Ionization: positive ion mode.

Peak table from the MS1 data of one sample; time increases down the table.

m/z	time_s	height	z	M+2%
513.510	1011	2.5e1	-	-
726.687	1011	2.2e1	-	-
560.514	1011	6.6e1	-	-
598.618	1011	4.5e1	-	-
647.635	1011	4.0e1	-	-
556.586	1011	3.2e1	-	-
521.492	1011	3.1e1	-	-
613.536	1011	3.0e1	-	-
671.614	1011	2.1e1	-	-
102.092	1011	2.1e1	-	-
530.826	1011	1.5e1	-	-
548.518	1012	7.1e1	-	-
609.607	1012	6.0e1	-	-
406.326	1012	5.3e1	-	-
677.685	1012	2.6e1	-	-
543.121	1012	2.0e1	-	-
838.842	1012	2.0e1	-	-
705.703	1012	2.0e1	-	-
870.788	1012	1.2e1	-	-
577.547	1012	5.8e1	-	-
553.552	1012	4.7e1	-	-
546.493	1012	4.3e1	-	-
494.469	1012	4.1e1	-	-
706.722	1012	3.8e1	-	-
717.701	1012	1.9e1	-	-
186.146	1012	1.7e1	-	-
611.504	1012	1.6e1	-	-
496.491	1013	4.9e1	-	-
551.525	1013	4.7e1	-	-
523.506	1013	3.0e1	-	-
685.446	1013	2.7e1	-	-
571.490	1013	2.6e1	-	-
699.636	1013	2.3e1	-	-
313.236	1013	1.9e1	-	-
357.252	1013	1.7e1	-	-
506.471	1013	4.1e1	-	-
659.631	1013	3.6e1	-	-
702.875	1013	2.8e1	-	-
530.446	1013	2.2e1	-	-
621.616	1014	6.5e1	-	-
541.554	1014	3.5e1	-	-
530.468	1014	2.8e1	-	-
528.550	1014	2.6e1	-	-
397.324	1014	1.6e1	-	-
197.973	1014	1.3e1	-	-
567.563	1014	5.6e1	-	-
603.562	1014	4.8e1	-	-
469.923	1014	4.2e1	-	-
734.777	1014	3.7e1	-	-
401.938	1014	3.1e1	-	-
530.840	1014	2.2e1	-	-
385.293	1014	2.0e1	-	-
581.575	1015	6.4e1	-	-
600.536	1015	4.9e1	-	-
586.526	1015	4.2e1	-	-
704.698	1015	4.1e1	-	-
570.597	1015	3.9e1	-	-
625.647	1015	3.7e1	-	-
756.738	1015	1.7e1	-	-
809.864	1015	1.6e1	-	-
304.964	1015	1.6e1	-	-
595.589	1015	6.2e1	-	-
512.510	1015	4.7e1	-	-
546.504	1015	4.4e1	-	-
511.501	1015	3.3e1	-	-
691.698	1015	3.2e1	-	-
452.422	1015	1.5e1	-	-
489.413	1015	1.4e1	-	-
444.340	1015	1.4e1	-	-
579.560	1016	6.4e1	-	-
526.536	1016	6.1e1	-	-
652.660	1016	6.0e1	1	-
670.632	1016	4.0e1	-	-
617.578	1016	3.9e1	-	-
519.468	1016	2.6e1	-	-
468.455	1016	2.1e1	-	-
656.607	1016	5.3e1	-	-
498.899	1016	4.8e1	-	-
527.531	1016	3.1e1	-	-
149.935	1016	2.0e1	-	-
560.518	1017	5.6e1	-	-
553.547	1017	4.4e1	-	-
556.574	1017	3.6e1	-	-
469.934	1017	2.9e1	-	-
304.973	1017	2.5e1	-	-
357.261	1017	2.4e1	-	-
470.462	1017	2.0e1	-	-
450.408	1017	1.8e1	-	-
769.709	1017	1.5e1	-	-
399.311	1017	3.8e1	-	-
555.560	1017	3.4e1	-	-
665.688	1017	3.1e1	-	-
599.518	1017	3.0e1	-	-
758.744	1017	1.5e1	-	-
609.619	1018	5.6e1	-	-
563.531	1018	5.1e1	-	-
535.499	1018	3.9e1	-	-
518.462	1018	3.3e1	-	-
654.594	1018	3.1e1	-	-
710.651	1018	3.0e1	-	-
802.788	1018	2.6e1	-	-
575.399	1018	2.0e1	-	-
744.742	1018	1.6e1	-	-
105.957	1018	1.2e1	-	-
265.964	1018	6.9e1	-	-
595.604	1018	5.6e1	-	-
510.493	1018	4.7e1	-	-
702.677	1018	3.6e1	-	-
712.666	1018	2.8e1	-	-
726.662	1018	2.2e1	-	-
548.516	1019	6.3e1	-	-
706.718	1019	3.9e1	-	-
573.501	1019	3.0e1	-	-
625.636	1019	3.0e1	-	-
438.386	1019	1.7e1	-	-
170.099	1019	1.2e1	-	-
487.367	1019	4.6e1	-	-
716.712	1019	3.0e1	-	-
689.679	1019	2.3e1	-	-
906.829	1019	1.8e1	-	-
229.138	1019	1.2e1	-	-
685.433	1020	4.8e1	-	-
198.185	1020	2.0e1	-	-
226.184	1020	6.3e1	-	-
303.305	1020	4.9e1	-	-
211.171	1020	3.6e1	-	-
339.789	1020	3.5e1	-	-
530.460	1020	2.7e1	-	-
240.230	1020	2.0e1	-	-
294.170	1020	1.9e1	-	-
724.660	1020	1.6e1	-	-
741.865	1021	1.9e1	-	-
609.606	1021	5.6e1	-	-
666.686	1021	4.1e1	-	-
586.535	1022	3.8e1	-	-
730.712	1022	3.3e1	-	-
514.542	1022	2.5e1	-	-
102.086	1022	2.3e1	-	-
766.730	1022	1.7e1	-	-
704.719	1022	4.9e1	-	-
532.477	1022	4.4e1	-	-
496.485	1022	4.2e1	-	-
500.504	1022	3.0e1	-	-
528.535	1022	2.9e1	-	-
655.584	1022	2.3e1	-	-
593.575	1023	7.2e1	-	-
577.548	1023	6.5e1	-	-
635.624	1023	6.2e1	-	-
598.600	1023	5.4e1	-	-
663.665	1023	5.4e1	-	-
399.315	1023	5.1e1	-	-
683.662	1023	1.9e1	-	-
485.364	1023	1.9e1	-	-
754.718	1023	1.5e1	-	-
623.627	1023	6.1e1	-	-
617.579	1023	5.8e1	-	-
498.894	1023	5.0e1	-	-
487.371	1023	4.8e1	-	-
584.623	1023	3.7e1	-	-
732.735	1023	3.0e1	-	-
556.470	1023	2.8e1	-	-
326.871	1023	2.7e1	-	-
717.711	1023	2.6e1	-	-
673.874	1023	2.0e1	-	-
502.449	1023	1.7e1	-	-
759.732	1023	1.6e1	-	-
534.500	1024	6.9e1	-	-
560.512	1024	6.8e1	-	-
600.534	1024	5.9e1	-	-
665.666	1024	4.8e1	-	-
629.586	1024	4.5e1	-	-
518.475	1024	4.4e1	-	-
146.982	1024	4.3e1	-	-
728.705	1024	3.4e1	-	-
414.273	1024	3.1e1	-	-
507.471	1024	2.8e1	-	-
519.469	1024	2.7e1	-	-
744.727	1024	2.6e1	-	-
471.340	1024	2.5e1	-	-
147.931	1024	2.3e1	-	-
102.129	1024	1.6e1	-	-
448.399	1024	1.6e1	-	-
327.253	1024	1.6e1	-	-
633.613	1024	6.8e1	-	-
702.690	1024	6.1e1	-	-
563.534	1024	6.0e1	-	-
537.516	1024	5.5e1	-	-
684.645	1024	4.8e1	-	-
393.301	1024	4.1e1	-	-
533.478	1024	3.5e1	-	-
643.589	1024	3.3e1	-	-
530.468	1024	3.2e1	-	-
500.516	1024	2.5e1	-	-
490.444	1024	2.2e1	-	-
496.478	1025	6.1e1	-	-
589.541	1025	5.3e1	-	-
692.707	1025	5.2e1	-	-
525.516	1025	4.8e1	-	-
523.503	1025	4.4e1	-	-
721.572	1025	3.8e1	-	-
